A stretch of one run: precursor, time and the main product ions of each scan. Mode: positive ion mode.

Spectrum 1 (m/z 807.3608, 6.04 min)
[359.138] 100 / [247.079] 88 / [807.361] 72 / [471.195] 55 / [135.017] 30 / [583.251] 26 / [360.141] 20 / [695.305] 18 / [472.198] 15 / [248.083] 12 / [584.254] 9 / [696.310] 7 / [361.144] 3 / [473.201] 2

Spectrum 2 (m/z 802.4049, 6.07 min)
[359.138] 100 / [247.079] 98 / [471.194] 51 / [135.017] 38 / [113.033] 27 / [583.249] 22 / [695.306] 16 / [799.507] 13 / [513.274] 10 / [436.332] 9 / [360.143] 9 / [498.374] 9 / [363.207] 9 / [800.511] 8

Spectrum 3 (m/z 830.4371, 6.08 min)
[425.224] 100 / [443.235] 29 / [407.216] 23 / [427.234] 18 / [176.085] 18 / [184.054] 17 / [827.516] 17 / [827.470] 16 / [741.492] 16 / [426.230] 15 / [505.422] 14 / [828.566] 14 / [487.415] 13 / [337.264] 13

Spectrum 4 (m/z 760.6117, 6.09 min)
[760.611] 100 / [498.376] 49 / [499.380] 13 / [236.134] 12 / [671.524] 11 / [480.366] 9 / [758.595] 6 / [500.386] 5 / [672.529] 5 / [481.364] 3 / [575.500] 3 / [144.079] 3 / [757.441] 2 / [684.555] 2

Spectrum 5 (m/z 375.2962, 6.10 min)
[157.080] 100 / [159.094] 68 / [251.164] 34 / [375.296] 32 / [249.150] 23 / [209.115] 23 / [161.110] 17 / [145.076] 14 / [223.132] 14 / [250.157] 12 / [160.099] 12 / [252.173] 12 / [236.138] 11 / [211.131] 11

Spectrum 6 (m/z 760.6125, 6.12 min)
[760.612] 100 / [498.376] 53 / [499.378] 18 / [236.134] 13 / [480.365] 10 / [671.524] 10 / [757.503] 8 / [500.389] 6 / [758.593] 6 / [331.178] 5 / [672.527] 5 / [758.506] 3 / [575.502] 3 / [481.366] 3

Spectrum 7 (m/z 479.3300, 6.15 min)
[479.330] 100 / [377.259] 49 / [378.259] 11 / [477.322] 3 / [476.320] 2 / [95.059] 2 / [187.094] 2 / [396.373] 1 / [337.262] 1 / [379.261] 1 / [149.072] 1 / [476.400] 1 / [477.237] 1 / [131.062] 1

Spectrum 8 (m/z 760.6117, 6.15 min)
[760.612] 100 / [498.376] 42 / [499.379] 13 / [671.524] 12 / [236.134] 11 / [480.364] 11 / [758.593] 9 / [500.388] 5 / [672.525] 4 / [757.487] 3 / [575.503] 3 / [481.365] 3 / [576.506] 2 / [144.079] 2

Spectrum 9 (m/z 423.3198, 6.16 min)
[279.197] 100 / [101.068] 31 / [157.079] 23 / [280.202] 19 / [423.319] 17 / [277.182] 16 / [211.131] 13 / [225.147] 12 / [197.114] 11 / [183.097] 11 / [293.214] 9 / [321.211] 9 / [199.131] 9 / [209.115] 8

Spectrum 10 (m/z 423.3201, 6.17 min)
[279.197] 100 / [101.068] 36 / [157.079] 30 / [280.201] 24 / [423.320] 15 / [277.182] 15 / [211.130] 14 / [183.098] 14 / [197.113] 13 / [144.057] 13 / [225.147] 13 / [251.165] 11 / [293.213] 11 / [321.209] 11

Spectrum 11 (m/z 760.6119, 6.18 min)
[760.612] 100 / [498.376] 48 / [671.524] 14 / [499.378] 14 / [480.364] 11 / [758.591] 10 / [236.134] 9 / [672.528] 6 / [500.389] 5 / [481.367] 4 / [684.557] 3 / [575.504] 3 / [757.453] 2 / [673.532] 2

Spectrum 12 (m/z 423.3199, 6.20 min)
[279.198] 100 / [101.068] 43 / [157.079] 29 / [280.201] 26 / [277.181] 20 / [211.130] 15 / [197.113] 14 / [423.320] 13 / [183.097] 13 / [209.115] 12 / [225.147] 12 / [199.130] 11 / [321.210] 11 / [293.214] 10

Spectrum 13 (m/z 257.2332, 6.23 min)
[171.042] 100 / [81.039] 31 / [95.056] 25 / [89.031] 25 / [103.048] 21 / [107.058] 21 / [83.056] 19 / [93.041] 9 / [97.037] 8 / [109.074] 8 / [121.074] 7 / [139.087] 7 / [157.080] 7 / [173.135] 7

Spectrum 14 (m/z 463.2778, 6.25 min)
[463.277] 100 / [355.215] 36 / [356.219] 9 / [373.227] 1 / [357.221] 1 / [131.023] 1

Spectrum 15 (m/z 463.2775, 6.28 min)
[463.277] 100 / [355.216] 37 / [356.220] 8 / [131.022] 2 / [320.205] 1 / [461.303] 1 / [177.033] 1 / [373.231] 1 / [357.220] 1 / [147.094] 1 / [133.077] 1 / [460.338] 1 / [461.359] 1

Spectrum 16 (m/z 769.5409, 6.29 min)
[481.289] 100 / [482.294] 69 / [769.541] 54 / [317.234] 45 / [483.298] 18 / [318.238] 10 / [187.017] 5 / [484.302] 3 / [750.593] 2 / [479.274] 1 / [319.239] 1 / [767.509] 1

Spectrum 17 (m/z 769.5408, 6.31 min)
[481.288] 100 / [482.295] 67 / [317.235] 62 / [769.540] 38 / [483.298] 17 / [318.238] 14 / [331.178] 11 / [187.017] 9 / [479.272] 5 / [624.374] 5 / [315.218] 4 / [767.538] 4 / [480.278] 3 / [766.537] 3

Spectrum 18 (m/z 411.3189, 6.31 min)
[173.075] 100 / [191.087] 95 / [175.091] 25 / [393.307] 19 / [174.079] 13 / [192.092] 13 / [411.318] 8 / [215.125] 8 / [213.109] 8 / [145.078] 7 / [187.092] 5 / [394.311] 5 / [147.056] 5 / [323.226] 3

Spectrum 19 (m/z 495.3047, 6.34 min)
[495.305] 100 / [236.134] 40 / [355.215] 22 / [493.325] 13 / [493.382] 12 / [356.218] 6 / [480.363] 5 / [380.382] 5 / [237.139] 3 / [144.078] 1 / [381.386] 1 / [481.369] 1 / [408.407] 1 / [357.220] 1

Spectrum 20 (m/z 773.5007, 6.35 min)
[773.498] 100 / [597.489] 97 / [331.178] 93 / [482.290] 73 / [771.516] 71 / [770.547] 54 / [317.232] 48 / [598.489] 40 / [481.286] 36 / [337.266] 24 / [335.206] 23 / [465.291] 21 / [184.054] 21 / [613.486] 20

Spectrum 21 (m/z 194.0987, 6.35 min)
[176.087] 100 / [148.053] 39 / [107.021] 35 / [146.038] 25 / [133.029] 18 / [131.025] 14 / [177.090] 12 / [147.058] 12 / [105.040] 11 / [103.027] 6 / [120.054] 6 / [135.043] 5 / [82.034] 5 / [121.040] 5

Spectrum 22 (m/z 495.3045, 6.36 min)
[495.304] 100 / [355.216] 26 / [236.133] 25 / [356.219] 7 / [380.383] 4 / [480.364] 3 / [493.381] 2 / [237.138] 2 / [493.322] 2 / [373.227] 1 / [463.277] 1 / [381.381] 1 / [176.086] 1 / [144.077] 1

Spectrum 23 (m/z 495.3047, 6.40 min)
[495.304] 100 / [236.133] 55 / [355.216] 52 / [356.219] 12 / [480.364] 8 / [380.381] 5 / [237.136] 3 / [493.324] 3 / [144.079] 2 / [373.228] 2 / [481.371] 2 / [337.264] 2 / [381.383] 1 / [357.228] 1

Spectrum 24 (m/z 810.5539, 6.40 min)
[723.483] 100 / [724.487] 42 / [810.553] 23 / [725.488] 13 / [808.598] 10 / [727.514] 10 / [720.510] 9 / [331.179] 9 / [495.305] 8 / [667.454] 6 / [721.509] 6 / [807.513] 5 / [335.210] 5 / [807.563] 4

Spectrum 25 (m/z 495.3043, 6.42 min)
[495.304] 100 / [355.215] 61 / [236.134] 38 / [356.219] 12 / [480.363] 4 / [357.225] 3 / [373.227] 2 / [237.138] 2 / [380.384] 2 / [493.319] 1 / [81.040] 1 / [463.279] 1 / [162.091] 1 / [481.365] 1

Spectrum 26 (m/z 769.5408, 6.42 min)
[481.289] 100 / [482.294] 60 / [317.234] 38 / [766.546] 26 / [769.541] 20 / [767.550] 16 / [483.300] 15 / [318.238] 8 / [479.271] 5 / [187.016] 4 / [495.303] 4 / [748.570] 4 / [331.180] 2 / [749.574] 2

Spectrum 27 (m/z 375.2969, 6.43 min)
[375.296] 100 / [249.149] 69 / [250.156] 57 / [251.164] 34 / [235.131] 30 / [209.115] 28 / [223.131] 24 / [157.080] 21 / [195.098] 19 / [234.125] 13 / [211.131] 12 / [236.137] 11 / [221.117] 11 / [208.107] 10

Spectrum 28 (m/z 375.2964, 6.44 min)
[375.296] 100 / [249.149] 71 / [250.156] 65 / [235.132] 48 / [251.164] 45 / [209.115] 36 / [223.131] 29 / [157.079] 24 / [195.098] 23 / [211.129] 18 / [208.107] 17 / [236.137] 14 / [234.123] 12 / [222.122] 12

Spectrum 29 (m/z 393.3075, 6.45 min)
[249.149] 100 / [375.296] 89 / [250.155] 84 / [235.132] 60 / [251.164] 57 / [157.079] 46 / [209.115] 41 / [195.098] 33 / [223.131] 32 / [376.298] 22 / [234.125] 22 / [207.099] 18 / [197.113] 18 / [221.115] 18

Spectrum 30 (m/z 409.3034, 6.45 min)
[173.075] 100 / [237.146] 83 / [209.116] 65 / [183.097] 64 / [197.115] 63 / [147.094] 62 / [279.199] 58 / [225.109] 52 / [145.078] 50 / [409.300] 48 / [175.091] 47 / [185.112] 47 / [157.078] 46 / [391.291] 46

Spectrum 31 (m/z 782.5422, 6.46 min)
[638.387] 100 / [639.392] 36 / [782.544] 32 / [764.528] 9 / [640.394] 8 / [497.283] 7 / [384.155] 6 / [750.514] 6 / [184.053] 6 / [695.529] 5 / [765.540] 5 / [612.371] 4 / [320.245] 4 / [498.289] 3

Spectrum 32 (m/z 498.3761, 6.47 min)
[236.134] 100 / [498.376] 63 / [480.365] 12 / [237.136] 12 / [144.079] 4 / [481.365] 4 / [357.233] 3 / [495.309] 2 / [162.091] 2 / [408.414] 2 / [238.138] 2 / [337.265] 2 / [176.086] 2 / [496.480] 2

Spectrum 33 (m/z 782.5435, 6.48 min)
[638.388] 100 / [639.391] 35 / [782.543] 31 / [640.396] 10 / [764.531] 9 / [384.154] 6 / [695.524] 5 / [497.284] 5 / [184.053] 5 / [750.518] 5 / [765.533] 4 / [612.372] 4 / [697.539] 3 / [320.246] 3

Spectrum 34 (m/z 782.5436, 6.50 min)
[638.389] 100 / [639.391] 35 / [782.543] 25 / [764.533] 9 / [640.396] 8 / [384.155] 7 / [184.053] 6 / [612.373] 6 / [750.517] 5 / [765.531] 4 / [513.275] 4 / [320.246] 4 / [497.272] 3 / [697.538] 3

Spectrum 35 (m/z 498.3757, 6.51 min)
[236.134] 100 / [498.376] 64 / [480.365] 17 / [237.137] 10 / [481.366] 5 / [495.335] 4 / [144.079] 3 / [496.340] 2 / [337.262] 2 / [238.137] 2 / [380.382] 2 / [357.230] 1 / [176.088] 1 / [495.838] 1

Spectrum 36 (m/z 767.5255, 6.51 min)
[481.288] 100 / [482.294] 61 / [317.234] 51 / [767.526] 46 / [483.298] 17 / [318.238] 11 / [187.018] 5 / [315.217] 4 / [764.636] 4 / [764.539] 4 / [479.278] 4 / [765.639] 3 / [480.280] 3 / [765.530] 2

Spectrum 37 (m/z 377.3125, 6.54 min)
[157.079] 100 / [377.312] 69 / [159.095] 62 / [158.083] 15 / [375.299] 11 / [149.110] 10 / [142.054] 10 / [183.097] 8 / [107.059] 8 / [197.116] 8 / [251.164] 7 / [171.097] 7 / [249.149] 7 / [250.160] 6

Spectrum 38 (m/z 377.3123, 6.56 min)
[157.079] 100 / [377.312] 73 / [159.095] 57 / [171.095] 13 / [158.083] 13 / [375.295] 10 / [149.110] 10 / [160.098] 9 / [142.054] 9 / [197.113] 8 / [251.164] 6 / [121.075] 6 / [253.181] 6 / [107.058] 5

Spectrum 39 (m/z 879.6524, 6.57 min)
[451.313] 100 / [452.317] 32 / [378.316] 11 / [377.312] 9 / [469.324] 9 / [453.322] 7 / [379.320] 3 / [470.329] 3 / [395.324] 2 / [396.326] 1

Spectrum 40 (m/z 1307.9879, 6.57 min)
[451.313] 100 / [452.317] 29 / [469.325] 16 / [879.651] 5 / [470.328] 5 / [453.320] 5 / [880.656] 3

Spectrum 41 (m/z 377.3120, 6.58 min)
[157.079] 100 / [377.311] 61 / [159.095] 55 / [158.083] 13 / [149.109] 13 / [171.096] 12 / [107.059] 9 / [142.054] 8 / [211.130] 8 / [197.115] 7 / [251.164] 6 / [253.179] 6 / [252.171] 5 / [160.098] 5

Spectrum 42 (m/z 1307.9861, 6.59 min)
[451.315] 100 / [452.319] 31 / [469.325] 15 / [453.321] 7 / [470.329] 5 / [879.653] 3 / [880.650] 2 / [764.524] 2 / [365.095] 2 / [471.323] 1 / [765.533] 1 / [492.333] 1

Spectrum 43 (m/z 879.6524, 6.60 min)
[451.313] 100 / [452.317] 28 / [184.053] 20 / [453.324] 8 / [877.614] 6 / [469.315] 5 / [876.580] 5 / [877.554] 5 / [457.227] 4 / [876.641] 4 / [433.299] 4 / [311.252] 4 / [622.617] 4 / [876.525] 4

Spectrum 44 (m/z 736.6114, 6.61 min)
[736.612] 100 / [474.375] 39 / [236.133] 14 / [475.378] 13 / [498.376] 13 / [734.594] 5 / [456.365] 5 / [480.365] 4 / [499.379] 4 / [144.079] 2 / [237.137] 2 / [476.379] 2 / [457.366] 2 / [481.369] 2

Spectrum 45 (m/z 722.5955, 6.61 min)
[722.596] 100 / [460.360] 35 / [498.376] 14 / [236.134] 13 / [461.363] 12 / [499.381] 5 / [621.487] 5 / [442.346] 4 / [622.491] 4 / [599.504] 4 / [480.368] 3 / [719.473] 3 / [409.228] 2 / [443.352] 2

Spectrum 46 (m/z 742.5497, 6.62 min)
[657.508] 100 / [658.513] 35 / [739.620] 25 / [670.542] 12 / [739.490] 11 / [738.620] 9 / [740.617] 9 / [740.497] 7 / [475.379] 7 / [477.383] 7 / [290.237] 6 / [659.513] 6 / [443.235] 6 / [476.389] 5

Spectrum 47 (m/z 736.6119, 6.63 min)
[736.611] 100 / [474.375] 39 / [498.376] 16 / [236.134] 13 / [475.379] 11 / [456.365] 5 / [499.381] 4 / [480.366] 4 / [734.596] 4 / [457.368] 2 / [144.079] 2 / [476.382] 2 / [481.367] 1 / [162.090] 1

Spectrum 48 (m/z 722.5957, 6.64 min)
[722.596] 100 / [460.359] 36 / [236.133] 15 / [498.378] 12 / [461.361] 11 / [480.366] 4 / [621.482] 4 / [499.380] 4 / [599.502] 4 / [442.349] 4 / [622.484] 3 / [600.509] 3 / [719.469] 2 / [720.484] 2

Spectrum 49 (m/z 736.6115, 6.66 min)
[736.611] 100 / [474.376] 38 / [498.377] 13 / [236.134] 12 / [475.379] 11 / [456.364] 5 / [480.364] 4 / [499.379] 4 / [734.597] 4 / [144.079] 2 / [237.137] 2 / [476.381] 2 / [457.369] 2 / [481.367] 1

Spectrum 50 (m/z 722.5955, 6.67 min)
[722.595] 100 / [460.358] 35 / [498.376] 13 / [236.134] 12 / [461.361] 11 / [442.348] 6 / [621.484] 5 / [480.367] 5 / [622.489] 4 / [719.483] 4 / [499.378] 3 / [720.469] 3 / [599.499] 3 / [600.507] 2

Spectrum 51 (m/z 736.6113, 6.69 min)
[736.611] 100 / [474.375] 36 / [498.376] 14 / [236.134] 13 / [475.377] 10 / [456.365] 6 / [499.380] 4 / [480.364] 4 / [734.595] 3 / [237.138] 2 / [144.079] 2 / [476.381] 2 / [457.367] 2 / [162.090] 1

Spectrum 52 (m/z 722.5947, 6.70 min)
[722.594] 100 / [460.358] 41 / [498.375] 16 / [236.134] 16 / [461.361] 11 / [621.485] 7 / [499.378] 6 / [442.346] 5 / [599.505] 5 / [622.485] 4 / [480.361] 4 / [719.497] 4 / [600.499] 3 / [144.078] 3

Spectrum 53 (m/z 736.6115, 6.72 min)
[736.611] 100 / [474.374] 39 / [498.375] 15 / [236.134] 13 / [475.378] 12 / [456.363] 6 / [499.380] 4 / [480.365] 4 / [734.595] 3 / [144.078] 2 / [331.179] 2 / [476.381] 2 / [457.369] 2 / [237.136] 2

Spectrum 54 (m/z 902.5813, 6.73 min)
[337.264] 100 / [568.302] 76 / [569.305] 29 / [134.036] 28 / [338.267] 26 / [848.548] 26 / [550.290] 25 / [450.315] 16 / [849.551] 16 / [512.275] 14 / [902.577] 11 / [432.305] 7 / [551.292] 7 / [570.308] 7

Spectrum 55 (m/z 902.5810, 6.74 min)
[568.301] 100 / [337.264] 75 / [134.036] 37 / [569.305] 32 / [848.546] 31 / [550.292] 25 / [450.316] 23 / [849.551] 16 / [338.269] 15 / [512.275] 14 / [902.578] 11 / [551.293] 9 / [451.320] 7 / [432.308] 6

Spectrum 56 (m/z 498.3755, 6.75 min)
[236.133] 100 / [498.375] 73 / [495.295] 16 / [480.361] 16 / [237.136] 14 / [496.298] 7 / [481.366] 6 / [144.078] 6 / [176.088] 2 / [482.372] 2 / [238.139] 2 / [162.091] 2 / [337.267] 2 / [436.380] 2

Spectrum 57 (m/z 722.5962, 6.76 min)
[722.594] 100 / [460.359] 35 / [236.134] 12 / [498.371] 11 / [621.484] 9 / [461.362] 9 / [599.505] 8 / [480.361] 6 / [276.254] 5 / [719.482] 5 / [442.348] 5 / [331.178] 4 / [499.376] 4 / [600.503] 4

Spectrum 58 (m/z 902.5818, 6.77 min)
[568.302] 100 / [337.263] 66 / [848.548] 31 / [569.306] 31 / [134.036] 26 / [550.290] 25 / [450.316] 23 / [849.554] 16 / [338.268] 14 / [432.303] 11 / [902.581] 10 / [512.276] 9 / [551.295] 8 / [570.310] 8

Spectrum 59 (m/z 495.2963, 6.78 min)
[495.296] 100 / [236.133] 34 / [480.362] 5 / [463.276] 5 / [237.137] 2 / [464.280] 2 / [176.083] 1 / [337.265] 1 / [493.347] 1 / [144.081] 1 / [109.075] 1 / [481.362] 1 / [363.193] 1 / [200.110] 1

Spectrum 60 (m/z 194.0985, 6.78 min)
[176.087] 100 / [148.054] 49 / [107.023] 37 / [105.043] 22 / [131.024] 17 / [133.029] 17 / [146.038] 16 / [120.056] 14 / [103.026] 12 / [177.091] 10 / [79.024] 8 / [159.059] 7 / [147.054] 6 / [134.036] 6

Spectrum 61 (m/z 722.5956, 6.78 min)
[722.595] 100 / [276.255] 41 / [460.358] 40 / [621.484] 14 / [498.374] 13 / [236.135] 12 / [528.478] 11 / [461.359] 9 / [599.503] 8 / [274.239] 8 / [706.563] 7 / [622.485] 6 / [442.344] 6 / [720.477] 6

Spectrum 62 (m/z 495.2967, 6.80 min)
[236.134] 100 / [495.298] 27 / [480.364] 15 / [237.135] 7 / [144.079] 5 / [162.093] 4 / [337.266] 3 / [176.086] 3 / [436.376] 3 / [218.120] 2 / [200.114] 2 / [481.372] 2 / [493.339] 2 / [236.090] 2

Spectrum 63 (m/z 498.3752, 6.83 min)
[236.133] 100 / [498.375] 60 / [480.364] 11 / [237.137] 10 / [481.361] 4 / [144.079] 4 / [176.086] 3 / [495.300] 3 / [238.138] 2 / [496.344] 2 / [162.089] 2 / [337.266] 1 / [495.353] 1 / [93.041] 1

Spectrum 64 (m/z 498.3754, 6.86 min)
[236.134] 100 / [498.374] 56 / [480.361] 10 / [237.136] 10 / [495.340] 6 / [144.079] 6 / [481.367] 4 / [496.342] 3 / [337.264] 2 / [95.058] 2 / [162.090] 2 / [176.089] 2 / [482.371] 2 / [81.040] 1

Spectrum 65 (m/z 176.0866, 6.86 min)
[176.087] 100 / [107.022] 36 / [148.053] 21 / [131.025] 20 / [133.029] 18 / [146.037] 16 / [135.042] 12 / [128.084] 10 / [147.042] 9 / [131.062] 8 / [120.058] 8 / [134.036] 7 / [148.089] 6 / [121.046] 6

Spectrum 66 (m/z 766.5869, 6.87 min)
[472.360] 100 / [748.572] 92 / [732.577] 87 / [763.629] 66 / [481.288] 55 / [749.578] 54 / [236.133] 43 / [733.583] 38 / [764.637] 30 / [750.586] 28 / [473.365] 25 / [512.355] 22 / [474.374] 20 / [500.396] 18

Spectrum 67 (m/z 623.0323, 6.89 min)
[623.030] 100 / [540.003] 81 / [477.983] 29 / [558.015] 23 / [393.967] 17 / [455.985] 13 / [475.990] 13 / [413.970] 12 / [415.966] 11 / [351.954] 9 / [331.941] 9 / [541.004] 8 / [621.405] 7 / [373.959] 5

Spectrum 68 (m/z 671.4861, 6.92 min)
[671.486] 100 / [335.210] 25 / [336.211] 4 / [391.239] 3 / [669.465] 1 / [337.219] 1 / [337.264] 1 / [575.504] 1 / [668.459] 1 / [399.393] 1 / [109.075] 1 / [137.109] 1 / [392.244] 1 / [176.086] 1

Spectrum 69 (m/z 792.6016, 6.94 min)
[774.593] 100 / [758.595] 81 / [775.594] 60 / [512.355] 50 / [759.600] 46 / [498.375] 45 / [236.134] 36 / [792.599] 24 / [704.512] 24 / [499.380] 17 / [790.584] 16 / [703.515] 15 / [776.601] 15 / [494.340] 14

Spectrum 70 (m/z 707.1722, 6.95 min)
[707.172] 100 / [705.536] 26 / [446.341] 18 / [365.094] 12 / [704.520] 11 / [474.374] 11 / [116.046] 10 / [470.344] 9 / [703.514] 7 / [356.060] 7 / [208.104] 7 / [337.267] 7 / [367.241] 7 / [613.471] 7

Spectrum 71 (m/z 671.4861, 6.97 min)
[671.487] 100 / [335.208] 13 / [669.471] 11 / [668.464] 6 / [176.086] 6 / [391.238] 5 / [575.507] 4 / [365.095] 4 / [333.191] 3 / [337.263] 3 / [399.389] 3 / [109.073] 3 / [336.211] 3 / [363.201] 2

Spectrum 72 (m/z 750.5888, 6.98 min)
[732.581] 100 / [733.585] 48 / [463.276] 26 / [472.358] 26 / [734.584] 12 / [748.574] 11 / [299.222] 11 / [236.135] 10 / [464.281] 9 / [496.357] 7 / [597.487] 6 / [423.205] 6 / [635.467] 5 / [730.561] 5

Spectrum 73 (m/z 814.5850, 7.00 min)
[726.493] 100 / [814.587] 97 / [727.507] 92 / [184.053] 85 / [639.424] 58 / [685.488] 56 / [728.510] 42 / [561.363] 34 / [598.419] 33 / [709.511] 32 / [686.483] 30 / [640.430] 27 / [729.519] 20 / [176.088] 18

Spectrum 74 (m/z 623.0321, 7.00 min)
[623.031] 100 / [540.004] 77 / [477.985] 33 / [558.017] 26 / [455.982] 16 / [475.991] 14 / [413.973] 14 / [393.963] 11 / [415.967] 10 / [621.454] 8 / [541.002] 8 / [331.947] 7 / [478.987] 6 / [457.978] 6

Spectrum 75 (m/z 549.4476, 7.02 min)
[549.447] 100 / [547.336] 3 / [176.089] 3 / [547.450] 3 / [365.099] 2 / [424.408] 2 / [251.160] 1 / [308.215] 1 / [546.455] 1 / [281.127] 1 / [546.404] 1 / [176.046] 1 / [181.062] 1 / [233.058] 1

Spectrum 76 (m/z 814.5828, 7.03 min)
[727.510] 100 / [184.054] 99 / [814.588] 85 / [726.494] 76 / [685.491] 49 / [728.516] 44 / [639.425] 39 / [561.361] 36 / [176.086] 27 / [709.505] 27 / [686.483] 24 / [598.418] 21 / [729.524] 20 / [574.376] 18

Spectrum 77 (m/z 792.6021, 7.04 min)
[774.591] 100 / [758.596] 75 / [498.376] 69 / [775.594] 54 / [236.133] 46 / [759.598] 39 / [512.354] 37 / [499.377] 25 / [792.602] 21 / [480.362] 18 / [776.598] 13 / [704.514] 12 / [663.506] 11 / [494.345] 11

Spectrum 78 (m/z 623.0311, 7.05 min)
[623.031] 100 / [540.003] 79 / [477.984] 32 / [621.502] 27 / [558.015] 21 / [393.964] 15 / [455.984] 13 / [475.989] 12 / [415.969] 12 / [176.086] 11 / [541.005] 9 / [413.973] 8 / [621.402] 8 / [331.946] 6

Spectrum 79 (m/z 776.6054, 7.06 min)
[758.596] 100 / [759.600] 49 / [496.358] 20 / [498.376] 15 / [760.603] 13 / [776.602] 8 / [236.134] 5 / [497.369] 5 / [499.381] 4 / [480.366] 4 / [774.580] 4 / [761.607] 3 / [184.054] 3 / [478.355] 2

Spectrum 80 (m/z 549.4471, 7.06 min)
[176.088] 100 / [549.444] 47 / [123.016] 46 / [546.451] 35 / [547.383] 34 / [276.254] 30 / [365.103] 30 / [547.327] 24 / [321.193] 22 / [547.446] 22 / [267.105] 21 / [277.259] 21 / [547.230] 20 / [282.269] 19

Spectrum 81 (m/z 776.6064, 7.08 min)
[758.594] 100 / [759.599] 58 / [496.361] 18 / [760.602] 16 / [498.375] 15 / [497.364] 7 / [236.134] 7 / [776.603] 7 / [499.379] 4 / [480.360] 4 / [276.256] 4 / [530.490] 3 / [478.347] 3 / [774.586] 3

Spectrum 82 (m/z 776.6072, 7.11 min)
[758.596] 100 / [759.600] 52 / [496.360] 19 / [498.376] 14 / [760.603] 13 / [497.363] 6 / [236.134] 5 / [499.377] 4 / [776.604] 3 / [276.255] 3 / [761.604] 3 / [478.347] 3 / [480.363] 2 / [530.494] 2

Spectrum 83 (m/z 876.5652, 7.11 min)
[573.487] 100 / [574.489] 51 / [575.496] 11 / [276.255] 9 / [220.023] 8 / [286.055] 7 / [792.517] 6 / [876.553] 6 / [268.043] 6 / [548.503] 6 / [304.067] 4 / [710.561] 4 / [259.226] 4 / [530.486] 4

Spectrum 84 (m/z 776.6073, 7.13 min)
[758.596] 100 / [759.600] 53 / [496.359] 22 / [498.374] 17 / [760.601] 13 / [236.134] 8 / [497.363] 7 / [276.255] 5 / [499.378] 5 / [776.604] 3 / [478.349] 3 / [480.361] 3 / [761.602] 3 / [530.489] 2

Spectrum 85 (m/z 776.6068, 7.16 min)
[758.596] 100 / [759.599] 52 / [496.360] 21 / [498.376] 18 / [760.606] 13 / [236.133] 7 / [497.365] 7 / [499.381] 5 / [776.598] 4 / [478.349] 3 / [761.604] 3 / [480.365] 3 / [276.254] 1 / [500.387] 1

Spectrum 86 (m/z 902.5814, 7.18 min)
[599.503] 100 / [600.506] 45 / [220.020] 10 / [601.510] 10 / [818.537] 8 / [188.072] 6 / [263.224] 4 / [819.540] 4 / [286.057] 4 / [304.066] 4 / [902.579] 3 / [268.044] 2 / [337.265] 2 / [206.085] 2

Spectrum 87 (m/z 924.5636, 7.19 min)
[326.050] 100 / [924.563] 47 / [290.028] 44 / [308.039] 16 / [206.001] 16 / [327.055] 13 / [621.482] 13 / [719.462] 12 / [599.503] 9 / [228.068] 7 / [888.535] 7 / [163.986] 6 / [720.468] 6 / [889.543] 4

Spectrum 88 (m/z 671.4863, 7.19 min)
[543.365] 100 / [176.086] 64 / [669.470] 40 / [544.366] 30 / [194.099] 23 / [671.485] 20 / [207.080] 14 / [583.397] 11 / [652.457] 8 / [669.347] 8 / [365.099] 7 / [137.031] 7 / [105.041] 7 / [333.196] 6

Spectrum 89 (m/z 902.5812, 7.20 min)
[599.503] 100 / [600.507] 43 / [601.509] 10 / [220.021] 8 / [188.072] 6 / [818.537] 5 / [263.223] 5 / [304.067] 4 / [286.056] 4 / [268.044] 3 / [819.536] 3 / [902.580] 3 / [206.084] 2 / [866.561] 2

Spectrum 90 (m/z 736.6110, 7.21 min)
[736.610] 100 / [474.375] 37 / [498.376] 14 / [236.134] 12 / [475.378] 9 / [499.380] 5 / [456.363] 4 / [480.363] 4 / [144.079] 3 / [457.367] 2 / [476.380] 1 / [481.368] 1 / [162.090] 1 / [237.141] 1

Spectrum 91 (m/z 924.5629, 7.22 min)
[326.051] 100 / [924.563] 48 / [290.028] 35 / [719.464] 17 / [308.039] 16 / [206.001] 16 / [327.054] 13 / [621.486] 13 / [599.503] 8 / [163.987] 6 / [762.509] 6 / [888.535] 6 / [720.468] 6 / [228.068] 5

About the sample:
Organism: Cortinarius anomalovelatus
Instrument: impact HD
Sample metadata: material: mushroom fruiting body tissue; extract: methanol; setting: wild collected, mushroom festival, rural
Data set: Mount Pisgah Mushrooms 2019 Samples
Tags: Mushrooms, Mount Pisgah
